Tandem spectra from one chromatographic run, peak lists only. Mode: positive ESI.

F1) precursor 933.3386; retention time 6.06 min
**BIG PEAKS** 619.2236
**MID-SIZE PEAKS** 620.2267 621.2256 637.2334
**SMALL PEAKS** 391.2264 451.0372 469.0484 470.0509 622.2262 623.2194 638.2386 639.2377 660.2492

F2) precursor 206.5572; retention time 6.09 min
**BIG PEAKS** 105.0351 197.0124
**MID-SIZE PEAKS** 95.0492 106.0387 150.9839 160.9924 168.9954 179.0026
**SMALL PEAKS** 56.9681 77.0404 81.0711 91.0576 149.9841 195.0083 198.0203

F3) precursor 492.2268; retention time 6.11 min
**BIG PEAKS** 105.0339 149.0599 334.0967
**MID-SIZE PEAKS** 184.0733 215.0227 371.0801 475.1058
**SMALL PEAKS** 104.1078 106.0371 124.9997 150.0633 160.9904 179.0016 185.0764 197.0125 216.0260 249.0436 267.0533 273.0782 285.0644 286.0687 311.2574 326.1647 335.0990 335.1687 336.0929 345.0642 355.2146 372.0838 373.2231 389.0905 390.0920 476.1100 477.1117

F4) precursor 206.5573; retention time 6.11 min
**BIG PEAKS** 105.0338 197.0125
**MID-SIZE PEAKS** 95.0495 150.9848 160.9909 168.9944 179.0015
**SMALL PEAKS** 77.0398 93.0709 106.0366 151.9855 165.9957 202.0131

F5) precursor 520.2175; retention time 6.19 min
**BIG PEAKS** 149.0599
**MID-SIZE PEAKS** 105.0337 150.0633 184.0735
**SMALL PEAKS** 99.0441 125.0003 185.0771 193.0859 271.0724 285.0646 334.0967 337.1267 338.1324

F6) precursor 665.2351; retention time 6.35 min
**BIG PEAKS** 337.1040 351.1198
**MID-SIZE PEAKS** 338.1074 352.1236
**SMALL PEAKS** 149.0590 335.2193 339.1119 353.1264 369.1953 665.2413

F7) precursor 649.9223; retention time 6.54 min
**BIG PEAKS** 337.1044
**MID-SIZE PEAKS** 133.0861 338.1078
**SMALL PEAKS** 85.1012 89.0601 102.0682 117.0913 124.0803 144.0763 155.0992 166.0888 177.1116 188.1025 221.1392 333.1998 335.1886 335.2147 337.2334 339.1096 647.3855 647.8812

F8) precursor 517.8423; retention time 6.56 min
**BIG PEAKS** 184.0732
**SMALL PEAKS** 86.0969 89.0600 102.0681 124.0814 124.9997 133.0861 144.0775 149.0595 177.1119 221.1389 339.2878

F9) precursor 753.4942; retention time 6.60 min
**BIG PEAKS** 751.3862 753.4955
**SMALL PEAKS** 89.0604 133.0847 163.0739 177.1114 184.0735 365.1360 407.1729 408.1817 409.1761 413.1946 425.1880 426.1883 427.1854 451.2036 457.2206 750.3229

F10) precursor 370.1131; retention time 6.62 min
**BIG PEAKS** 105.0338
**MID-SIZE PEAKS** 106.0377 163.0757 209.0255 253.0139
**SMALL PEAKS** 77.0397 81.0325 81.0704 95.0494 95.0848 105.0720 107.0864 119.0867 125.0958 130.9790 147.1169 148.9917 149.0616 150.9831 151.1118 153.9939 161.1337 164.0774 168.9972 181.0165 190.9892 191.0165 197.0113 212.9844 235.0035 254.0151 255.0089 268.2647 277.2140 317.0092 357.0424

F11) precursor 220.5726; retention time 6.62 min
**BIG PEAKS** 105.0348 150.9847 197.0120 215.0228
**MID-SIZE PEAKS** 77.0399 95.0501 168.9943 179.0017 209.0261
**SMALL PEAKS** 81.0330 106.0375 110.9063 148.9910 149.9893 151.9869 160.9912 164.9660 187.0066 212.9804 216.0241

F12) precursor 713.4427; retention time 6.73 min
**BIG PEAKS** 713.4427
**MID-SIZE PEAKS** 365.1356 366.1382 367.1410 368.1441
**SMALL PEAKS** 89.0599 133.0858 163.0742 177.1127 227.2012 233.1913 234.1932 277.2150 278.2169 369.1483 619.4466 675.2889 710.4877

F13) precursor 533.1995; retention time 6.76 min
**BIG PEAKS** 105.0335 163.0753 362.1269 399.1103 503.1365
**MID-SIZE PEAKS** 164.0786 215.0222 301.1090 381.1001 400.1136 504.1395 521.1463
**SMALL PEAKS** 106.0371 149.0595 160.9901 179.0016 197.0119 209.0644 218.0704 240.0903 249.0958 255.0537 295.0847 302.1118 313.0943 319.0469 341.0694 359.0795 363.1306 364.1241 382.1029 401.1138 505.1418 507.1311 522.1506 523.1510

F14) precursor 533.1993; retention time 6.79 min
**BIG PEAKS** 105.0335 163.0752 362.1268 399.1101 503.1360
**MID-SIZE PEAKS** 149.0596 164.0788 215.0223 301.1087 381.1011 400.1129 504.1391 521.1456
**SMALL PEAKS** 106.0373 160.9908 179.0015 197.0117 209.0650 240.0912 249.0960 255.0529 261.0776 295.0833 302.1111 313.0949 319.0481 341.0681 359.0786 363.1302 364.1273 382.1041 401.1152 505.1404 522.1503 523.1500 531.3832

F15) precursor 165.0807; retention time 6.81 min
**BIG PEAKS** 105.0350
**MID-SIZE PEAKS** 77.0391 95.0492 106.0382
**SMALL PEAKS** 78.0428 96.0529 163.0754

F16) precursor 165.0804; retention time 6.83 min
**BIG PEAKS** 105.0352
**MID-SIZE PEAKS** 77.0392 95.0493 106.0381
**SMALL PEAKS** 78.0422 96.0529 163.0750

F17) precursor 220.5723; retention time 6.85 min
**BIG PEAKS** 105.0344 150.9847 197.0110 215.0214
**MID-SIZE PEAKS** 77.0400 95.0490 160.9895 168.9939 179.0018
**SMALL PEAKS** 81.0329 106.0388 108.9729 126.9830 132.9711 134.9889 151.9859 154.9766 169.9972 180.9969 196.9737 198.0149 199.0189 212.9845 216.0218

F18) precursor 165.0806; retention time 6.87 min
**BIG PEAKS** 105.0347
**MID-SIZE PEAKS** 77.0390 95.0493 106.0384
**SMALL PEAKS** 78.0425 79.0564 96.0526 163.0750

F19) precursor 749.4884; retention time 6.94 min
**BIG PEAKS** 89.0621 133.0890 177.1164 247.2112 291.2387 746.4556 746.9609
**MID-SIZE PEAKS** 87.0466 102.0704 121.0677 124.0836 144.0804 146.0977 147.0841 155.1032 165.0952 166.0947 221.1439 248.2154 292.2420 407.2137 451.2391 495.2682 747.4653
**SMALL PEAKS** 80.0570 85.1035 131.0735 134.0926 149.0991 175.1012 188.1074 199.1306 209.1211 210.1231 363.1855 747.9656

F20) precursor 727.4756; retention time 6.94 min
**BIG PEAKS** 89.0622 133.0891 177.1163 247.2110 291.2385 724.4420
**MID-SIZE PEAKS** 102.0705 121.0677 124.0837 144.0806 146.0979 147.0838 155.1032 165.0949 166.0948 221.1438 248.2139 292.2418 407.2119 451.2397 724.9449 725.4503
**SMALL PEAKS** 80.0569 85.1039 87.0466 117.0939 131.0733 134.0921 149.0988 175.1003 188.1081 209.1217 210.1231 273.2282 495.2659 725.9531

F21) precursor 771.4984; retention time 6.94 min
**BIG PEAKS** 89.0622 133.0890 177.1164 247.2115 291.2381 768.4691 768.9739
**MID-SIZE PEAKS** 87.0466 102.0702 121.0674 124.0838 144.0808 146.0974 147.0838 165.0948 166.0940 188.1082 221.1431 248.2154 292.2407 407.2133 451.2393 495.2657 769.4819 769.9864
**SMALL PEAKS** 85.1037 117.0937 131.0735 134.0925 149.0992 155.1027 175.1007 209.1229 210.1225 273.2270 363.1855

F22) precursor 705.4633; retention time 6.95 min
**BIG PEAKS** 89.0622 133.0892 177.1165 247.2112 365.1434 702.4289
**MID-SIZE PEAKS** 87.0466 102.0708 121.0677 124.0839 144.0806 146.0979 147.0840 155.1031 165.0945 166.0947 221.1443 291.2385 366.1462 451.2400 702.9326 703.4317
**SMALL PEAKS** 80.0572 85.1037 131.0733 134.0922 149.0993 163.0787 175.0998 188.1081 209.1223 248.2153 292.2417 407.2133 495.2655 703.9373

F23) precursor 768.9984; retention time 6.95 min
**BIG PEAKS** 89.0621 133.0891 177.1163 247.2111 291.2380
**MID-SIZE PEAKS** 87.0464 121.0675 124.0835 144.0802 147.0834 155.1035 165.0945 166.0946 188.1075 221.1433 407.2120 451.2397 495.2660
**SMALL PEAKS** 85.1033 102.0698 117.0933 131.0728 146.0974 149.0997 175.1008 178.1185 209.1211 210.1232 232.1371 248.2133 265.1710 273.2261 292.2408 335.2666 765.4252 766.4295

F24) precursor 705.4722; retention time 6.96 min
**BIG PEAKS** 89.0634 133.0913 177.1190 247.2150 291.2428 365.1496 702.4393 702.9418
**MID-SIZE PEAKS** 85.1050 87.0476 102.0718 121.0694 124.0859 144.0829 146.0998 147.0862 155.1055 165.0976 166.0975 221.1469 248.2193 366.1532 407.2187 451.2466 495.2750 703.4456
**SMALL PEAKS** 71.0891 80.0583 131.0750 134.0948 149.1018 175.1037 188.1110 292.2466 363.1905 703.9447

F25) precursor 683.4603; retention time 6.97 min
**BIG PEAKS** 89.0636 133.0912 177.1192 247.2150 291.2427 680.4260 680.9268
**MID-SIZE PEAKS** 87.0477 102.0721 121.0697 124.0861 144.0828 146.0995 147.0860 155.1053 165.0974 166.0970 221.1474 248.2187 407.2184 451.2464 681.4304
**SMALL PEAKS** 73.0324 80.0580 85.1053 131.0752 134.0948 149.1012 163.1189 175.1032 188.1107 209.1254 292.2456 363.1916 495.2742 681.9297

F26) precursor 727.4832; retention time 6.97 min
**BIG PEAKS** 89.0637 133.0913 177.1197 247.2151 291.2426 724.4540 724.9560
**MID-SIZE PEAKS** 85.1057 87.0475 102.0723 121.0696 124.0859 144.0828 146.1000 147.0866 155.1059 165.0977 166.0968 188.1112 221.1467 248.2201 292.2457 407.2191 451.2471 495.2742 725.4609 725.9653
**SMALL PEAKS** 71.0889 131.0757 134.0945 149.1021 163.1182 175.1040 209.1255 210.1267 363.1902

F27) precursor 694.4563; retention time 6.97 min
**BIG PEAKS** 89.0635 133.0912 177.1187 247.2149 291.2427
**MID-SIZE PEAKS** 87.0473 121.0692 144.0829 147.0863 165.0979 166.0976 175.1034 221.1473 248.2191 292.2464 363.1905 407.2189 451.2469 495.2742 691.4227
**SMALL PEAKS** 85.1048 102.0717 117.0955 124.0864 131.0750 149.1015 155.1051 163.1190 188.1105 209.1252 273.2299 496.2805 539.3028 619.4584 669.4023 691.9298

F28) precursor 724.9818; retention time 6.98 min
**BIG PEAKS** 89.0637 133.0912 177.1188 247.2151 291.2429
**MID-SIZE PEAKS** 87.0475 102.0723 121.0695 124.0853 144.0835 147.0860 165.0971 166.0975 188.1105 221.1471 292.2455 407.2180 451.2451 495.2780
**SMALL PEAKS** 85.1044 131.0753 134.0940 146.0997 149.1023 155.1054 163.1187 175.1038 209.1260 210.1249 248.2181 273.2319 363.1903 365.1489 452.2497 721.4066 722.4122

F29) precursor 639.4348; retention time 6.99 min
**BIG PEAKS** 89.0640 121.0702 133.0919 247.2162 636.4008 636.9024
**MID-SIZE PEAKS** 87.0485 102.0723 124.0865 144.0834 147.0870 155.1061 165.0982 166.0987 177.1199 248.2197 291.2445 407.2213 451.2488 495.2779 637.4044 637.9060
**SMALL PEAKS** 71.0897 73.0321 80.0587 85.1052 131.0760 134.0954 135.0870 146.1006 149.1027 163.1201 188.1128 209.1257 221.1488 292.2480

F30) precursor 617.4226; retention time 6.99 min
**BIG PEAKS** 89.0642 121.0704 133.0918 247.2163 614.3870 614.8891
**MID-SIZE PEAKS** 102.0725 124.0869 144.0832 147.0869 155.1072 165.0983 166.0986 177.1201 291.2446 407.2208 451.2487 615.3898
**SMALL PEAKS** 73.0328 80.0583 85.1052 87.0482 131.0761 146.1009 149.1024 163.1191 188.1118 209.1263 221.1487 248.2197 292.2467 363.1931 495.2778 540.0258 615.8918

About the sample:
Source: Homo sapiens
MS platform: maXis
Preparation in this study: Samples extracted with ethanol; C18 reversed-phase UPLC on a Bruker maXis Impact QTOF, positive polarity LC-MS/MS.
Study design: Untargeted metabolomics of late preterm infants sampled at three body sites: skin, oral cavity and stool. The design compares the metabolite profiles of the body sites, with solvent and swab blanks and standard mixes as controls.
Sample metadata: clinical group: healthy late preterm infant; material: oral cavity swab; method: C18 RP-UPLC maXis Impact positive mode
